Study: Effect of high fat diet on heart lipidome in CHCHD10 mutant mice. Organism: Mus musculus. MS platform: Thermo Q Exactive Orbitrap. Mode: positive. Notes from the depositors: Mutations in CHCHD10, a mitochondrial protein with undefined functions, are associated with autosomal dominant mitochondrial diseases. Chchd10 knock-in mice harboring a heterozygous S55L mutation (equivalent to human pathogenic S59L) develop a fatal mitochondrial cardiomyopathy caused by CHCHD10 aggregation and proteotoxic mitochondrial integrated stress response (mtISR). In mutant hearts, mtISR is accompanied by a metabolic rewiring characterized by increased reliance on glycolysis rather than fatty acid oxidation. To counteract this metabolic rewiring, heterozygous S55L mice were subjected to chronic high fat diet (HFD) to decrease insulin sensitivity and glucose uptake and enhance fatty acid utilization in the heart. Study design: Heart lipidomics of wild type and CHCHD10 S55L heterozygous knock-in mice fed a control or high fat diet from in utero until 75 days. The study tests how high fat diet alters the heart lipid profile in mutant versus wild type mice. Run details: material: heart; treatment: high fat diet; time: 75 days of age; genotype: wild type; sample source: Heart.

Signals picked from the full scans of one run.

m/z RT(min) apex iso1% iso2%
643.454 15.24 1.0e6 37 -
850.593 15.24 8.5e5 59 -
819.513 15.24 4.0e5 - -
848.574 15.24 3.3e5 - -
666.531 15.26 1.0e6 51 -
659.427 15.26 5.5e5 - -
824.575 15.26 5.0e5 - -
665.511 15.26 3.5e5 - -
738.506 15.28 4.3e6 49 16
621.471 15.28 4.7e5 - -
447.346 15.28 3.5e5 36 -
1088.691 15.28 3.1e5 - -
760.484 15.30 8.7e5 56 -
849.578 15.30 2.4e5 - -
905.502 15.32 9.3e5 - -
810.601 15.32 9.1e5 61 -
738.541 15.34 1.3e6 - -
822.597 15.34 7.4e5 36 -
825.581 15.34 3.3e5 - -
1009.529 15.34 3.3e5 - -
817.052 15.34 3.0e5 - -
889.527 15.36 4.0e6 49 15
862.554 15.36 7.0e5 62 -
937.676 15.36 6.6e5 46 -
1087.683 15.36 4.7e5 - -
410.761 15.36 4.6e5 - -
864.513 15.36 3.7e5 - -
806.057 15.36 3.0e5 - -
902.523 15.36 3.0e5 - -
872.536 15.38 1.6e6 46 -
786.528 15.38 8.2e5 49 -
844.581 15.38 7.5e5 - -
664.513 15.38 6.1e5 - -
866.522 15.38 5.6e5 - -
941.538 15.38 4.7e5 - -
827.602 15.38 4.5e5 43 -
794.057 15.38 4.2e5 - -
906.507 15.38 4.2e5 - -
924.504 15.38 4.2e5 - -
862.508 15.38 3.8e5 - -
